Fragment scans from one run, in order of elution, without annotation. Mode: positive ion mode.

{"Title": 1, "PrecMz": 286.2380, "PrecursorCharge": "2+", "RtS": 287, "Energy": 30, "moz": [388.3055, 102.0917, 123.1171, 145.0504, 62.0602, 270.2779, 389.3078, 81.0696, 62.6647, 249.3696, 66.5223, 282.5708, 84.7242], "ab": [100, 79, 48, 33, 30, 29, 26, 23, 19, 18, 17, 17, 15]}

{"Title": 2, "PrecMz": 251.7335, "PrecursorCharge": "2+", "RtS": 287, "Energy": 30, "moz": [195.6712, 57.0699, 390.3341, 373.3083, 196.1727, 159.1259, 193.0870, 155.9752, 123.1172, 121.1012, 313.6385, 131.2177, 114.4735, 67.7440, 106.3475, 202.5862], "ab": [100, 52, 39, 31, 28, 21, 15, 12, 11, 9, 8, 8, 8, 7, 7, 7]}

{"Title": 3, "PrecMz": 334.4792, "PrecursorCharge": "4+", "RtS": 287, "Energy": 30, "moz": [202.1081, 143.0944, 193.1393, 272.2592, 259.0493, 273.9347, 285.4792, 303.7477, 809.1888], "ab": [100, 91, 72, 53, 48, 45, 44, 44, 43]}

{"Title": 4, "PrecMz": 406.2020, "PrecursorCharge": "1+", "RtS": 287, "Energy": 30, "moz": [406.2027, 272.0916, 389.1760, 378.2056, 267.0656, 69.0704, 123.1172, 102.0914, 321.9486, 50.9240], "ab": [100, 24, 21, 20, 15, 14, 14, 11, 9, 9]}

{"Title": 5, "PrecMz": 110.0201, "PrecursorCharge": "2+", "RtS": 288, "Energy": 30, "moz": [87.0041, 98.5121, 89.5067, 110.0201, 77.9988, 113.9637, 131.9743, 99.5122, 154.9904, 88.0042, 87.5054, 99.0134, 90.0081, 86.0064, 68.9933], "ab": [100, 61, 55, 46, 44, 28, 14, 9, 9, 8, 6, 4, 4, 4, 3]}

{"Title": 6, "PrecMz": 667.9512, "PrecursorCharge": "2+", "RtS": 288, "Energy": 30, "moz": [184.1702, 1249.0000, 476.8227, 741.9303, 517.3644, 1186.0780, 168.9914, 458.8158], "ab": [100, 67, 66, 65, 64, 56, 55, 55]}

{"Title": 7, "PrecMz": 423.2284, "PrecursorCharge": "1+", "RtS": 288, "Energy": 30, "moz": [423.2318, 406.1964, 271.1084, 137.2810, 104.8143], "ab": [100, 95, 79, 66, 54]}

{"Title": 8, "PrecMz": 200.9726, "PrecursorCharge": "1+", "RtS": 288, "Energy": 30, "moz": [81.0701, 95.0857, 154.0424, 114.9713, 85.0647, 67.0545, 69.0702], "ab": [100, 80, 60, 40, 38, 34, 27]}

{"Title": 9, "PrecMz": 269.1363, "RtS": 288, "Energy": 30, "moz": [269.1365, 119.2197, 197.0159, 145.4615, 166.5698], "ab": [100, 17, 15, 14, 14]}

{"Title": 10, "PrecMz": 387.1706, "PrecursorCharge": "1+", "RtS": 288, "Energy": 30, "moz": [387.1708, 199.9027, 86.8927, 123.1368], "ab": [100, 2, 2, 2]}

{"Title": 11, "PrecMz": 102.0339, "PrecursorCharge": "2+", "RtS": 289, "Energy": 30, "moz": [79.0179, 90.5259, 102.0339, 70.0127, 81.5206, 56.9649, 88.0232, 59.0605, 99.5312, 122.5471, 67.5100, 111.0391, 110.5417, 60.0445, 91.0279, 58.5046, 85.0285, 79.5199, 61.0073, 99.0338, 76.5153], "ab": [100, 83, 76, 33, 32, 31, 25, 21, 15, 12, 12, 10, 8, 6, 5, 5, 5, 5, 4, 4, 3]}

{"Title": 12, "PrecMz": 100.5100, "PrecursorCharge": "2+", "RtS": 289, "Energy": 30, "moz": [59.0605, 79.0179, 60.0446, 70.0128, 90.5261, 56.9651, 88.0230, 58.5049, 46.7875, 199.1805, 131.4151, 55.0547, 83.0131, 48.6857], "ab": [100, 23, 14, 10, 9, 7, 6, 6, 6, 6, 6, 6, 6, 5]}

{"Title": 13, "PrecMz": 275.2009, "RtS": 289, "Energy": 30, "moz": [275.1992, 133.1016, 119.0863, 147.1170, 105.0700, 81.0701, 145.1012, 162.1377, 107.0855, 55.0543, 55.0214], "ab": [100, 42, 39, 38, 36, 27, 18, 16, 16, 14, 13]}

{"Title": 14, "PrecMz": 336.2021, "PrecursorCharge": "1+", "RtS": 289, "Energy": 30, "moz": [122.6772, 165.7109, 72.1498], "ab": [100, 100, 97]}

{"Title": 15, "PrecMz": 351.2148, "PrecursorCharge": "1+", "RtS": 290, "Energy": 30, "moz": [351.2136, 123.1172, 95.0859, 333.2560, 81.0702, 202.1089, 88.9909, 196.9992], "ab": [100, 26, 24, 22, 22, 21, 19, 19]}

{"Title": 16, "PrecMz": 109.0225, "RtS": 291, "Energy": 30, "moz": [87.0041, 77.9988, 42.0339, 86.0064, 96.0094, 77.0012], "ab": [100, 39, 19, 11, 4, 4]}

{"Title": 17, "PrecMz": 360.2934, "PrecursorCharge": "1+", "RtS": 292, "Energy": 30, "moz": [102.0916, 149.0632, 360.2932, 62.0605], "ab": [100, 23, 23, 15]}

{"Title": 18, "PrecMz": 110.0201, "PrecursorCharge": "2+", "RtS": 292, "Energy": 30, "moz": [87.0041, 98.5121, 89.5068, 110.0201, 77.9988, 113.9638, 131.9743, 99.5123, 154.9904, 88.0042, 87.5054, 99.0134, 90.0083, 86.0065, 68.9934, 118.5277], "ab": [100, 60, 57, 51, 44, 27, 15, 9, 9, 9, 5, 4, 4, 4, 3, 3]}

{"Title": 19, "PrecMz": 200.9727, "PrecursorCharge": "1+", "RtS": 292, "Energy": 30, "moz": [154.0418, 114.9713, 81.0702, 106.9070], "ab": [100, 73, 52, 47]}

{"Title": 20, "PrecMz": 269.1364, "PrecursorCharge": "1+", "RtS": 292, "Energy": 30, "moz": [269.1368, 197.1152, 59.6949, 79.5702, 119.7348, 207.9482, 180.4157], "ab": [100, 18, 5, 5, 4, 4, 4]}

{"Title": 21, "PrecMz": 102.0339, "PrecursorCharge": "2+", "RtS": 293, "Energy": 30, "moz": [79.0179, 90.5259, 102.0339, 56.9649, 70.0127, 81.5206, 59.0605, 88.0232, 99.5311, 122.5472, 111.0391, 67.5100, 110.5416, 85.0285, 60.0444, 58.5046, 91.0279, 99.0335, 61.0073, 79.5202], "ab": [100, 83, 76, 32, 31, 30, 24, 22, 14, 13, 12, 11, 8, 6, 6, 6, 6, 4, 3, 3]}

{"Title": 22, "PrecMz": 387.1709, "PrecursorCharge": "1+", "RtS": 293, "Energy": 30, "moz": [387.1713, 244.1526, 149.0596, 58.9346, 177.1451, 137.0609, 70.9683], "ab": [100, 5, 5, 5, 4, 4, 4]}

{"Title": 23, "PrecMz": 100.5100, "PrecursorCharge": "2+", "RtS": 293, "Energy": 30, "moz": [59.0604, 79.0180, 60.0446, 90.5259, 91.5576, 55.0543, 178.5506, 200.6890, 52.8357], "ab": [100, 18, 12, 8, 5, 5, 5, 4, 4]}

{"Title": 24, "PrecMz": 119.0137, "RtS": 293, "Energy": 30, "moz": [72.0809, 59.0732, 58.0653], "ab": [100, 21, 10]}

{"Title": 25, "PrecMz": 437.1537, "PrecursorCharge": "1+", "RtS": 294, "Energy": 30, "moz": [437.1502, 347.1224, 84.0855, 116.9692], "ab": [100, 21, 16, 15]}

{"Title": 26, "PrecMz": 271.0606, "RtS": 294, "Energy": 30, "moz": [271.0604, 158.1179, 230.1378], "ab": [100, 5, 5]}

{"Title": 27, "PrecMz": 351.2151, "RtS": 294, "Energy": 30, "moz": [351.2195, 290.6384, 105.2175, 169.3174, 69.5791, 94.5600], "ab": [100, 71, 67, 66, 60, 57]}

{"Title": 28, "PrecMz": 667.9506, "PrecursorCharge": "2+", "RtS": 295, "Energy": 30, "moz": [1151.7216, 202.1094, 517.3560, 454.5020, 607.2809, 219.6170, 580.5636, 247.2906], "ab": [100, 96, 77, 76, 69, 67, 65, 62]}

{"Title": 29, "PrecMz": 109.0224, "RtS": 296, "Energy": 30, "moz": [87.0041, 77.9988, 42.0339, 86.0065, 96.0093, 77.0012], "ab": [100, 38, 20, 10, 4, 4]}

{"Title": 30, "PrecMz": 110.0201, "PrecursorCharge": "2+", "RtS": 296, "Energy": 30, "moz": [87.0041, 98.5121, 89.5068, 110.0201, 77.9988, 113.9638, 131.9743, 99.5123, 88.0043, 154.9904, 87.5055, 99.0135, 68.9934, 90.0083, 86.0065, 118.5278], "ab": [100, 60, 57, 48, 46, 27, 14, 11, 9, 8, 6, 5, 4, 4, 4, 3]}

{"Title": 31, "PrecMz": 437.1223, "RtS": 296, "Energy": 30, "moz": [377.1334, 419.1444, 404.7043, 280.0789, 60.0064, 142.1409], "ab": [100, 32, 27, 27, 26, 24]}

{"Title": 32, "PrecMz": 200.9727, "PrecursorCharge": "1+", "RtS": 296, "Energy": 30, "moz": [154.0422, 55.8237, 70.9283, 46.5339, 111.2211], "ab": [100, 90, 83, 78, 72]}

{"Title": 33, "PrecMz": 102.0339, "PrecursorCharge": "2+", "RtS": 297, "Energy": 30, "moz": [79.0179, 90.5259, 102.0339, 81.5206, 70.0126, 56.9648, 59.0604, 88.0232, 122.5471, 99.5311, 67.5100, 111.0391, 110.5416, 60.0445, 85.0284, 91.0279, 58.5046, 79.5198, 99.0335], "ab": [100, 82, 77, 35, 29, 29, 27, 22, 15, 13, 12, 11, 9, 7, 5, 5, 5, 4, 3]}

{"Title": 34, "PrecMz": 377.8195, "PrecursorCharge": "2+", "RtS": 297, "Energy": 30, "moz": [234.1780, 302.1961, 84.0809, 234.6807, 102.0913, 284.1867, 123.1173, 303.1984, 166.1585, 424.3061, 106.2962, 89.9913, 290.0258, 361.3493, 212.7287, 516.9161, 173.9606, 343.1599], "ab": [100, 45, 37, 34, 31, 25, 24, 8, 8, 7, 7, 7, 7, 7, 7, 6, 6, 6]}

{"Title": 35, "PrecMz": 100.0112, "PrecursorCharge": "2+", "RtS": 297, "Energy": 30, "moz": [59.0604, 60.0444, 186.4543, 64.5584], "ab": [100, 9, 8, 7]}

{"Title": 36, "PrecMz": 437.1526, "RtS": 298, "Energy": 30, "moz": [54.3803], "ab": [100]}

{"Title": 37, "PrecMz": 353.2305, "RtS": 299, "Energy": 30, "moz": [353.2307, 103.0756, 67.0543, 102.9077, 119.1399, 205.2436], "ab": [100, 47, 29, 27, 26, 23]}

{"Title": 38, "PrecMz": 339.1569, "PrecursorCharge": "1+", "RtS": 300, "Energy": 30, "moz": [339.1566, 97.1018, 69.0702, 83.0855, 81.0699, 123.1169, 95.0856, 276.1986], "ab": [100, 33, 27, 25, 19, 18, 15, 15]}

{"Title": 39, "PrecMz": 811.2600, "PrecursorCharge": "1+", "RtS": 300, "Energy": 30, "moz": [147.0444, 177.0552, 569.1617, 184.0743, 539.1535, 221.0825, 251.0923, 145.0283, 319.0797, 349.0982, 186.1146, 131.0045, 180.1779], "ab": [100, 61, 23, 13, 10, 9, 9, 7, 6, 5, 4, 4, 4]}

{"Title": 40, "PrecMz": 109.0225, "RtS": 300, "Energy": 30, "moz": [87.0041, 77.9988, 42.0339, 86.0065, 77.0011, 96.0093], "ab": [100, 39, 19, 10, 5, 4]}

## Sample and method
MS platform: Thermo Orbitrap Exploris 120
This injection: group: thermophile; method: positive ion mode; treatment: thermophilic isolate inoculated, 55 C for 48 hours; strain: isolate CR2; material: sterilized milk culture; chromatography: Reversed phase; ACQUITY UPLC HSS T3 (150 x 2.1mm,1.8um)
Dataset: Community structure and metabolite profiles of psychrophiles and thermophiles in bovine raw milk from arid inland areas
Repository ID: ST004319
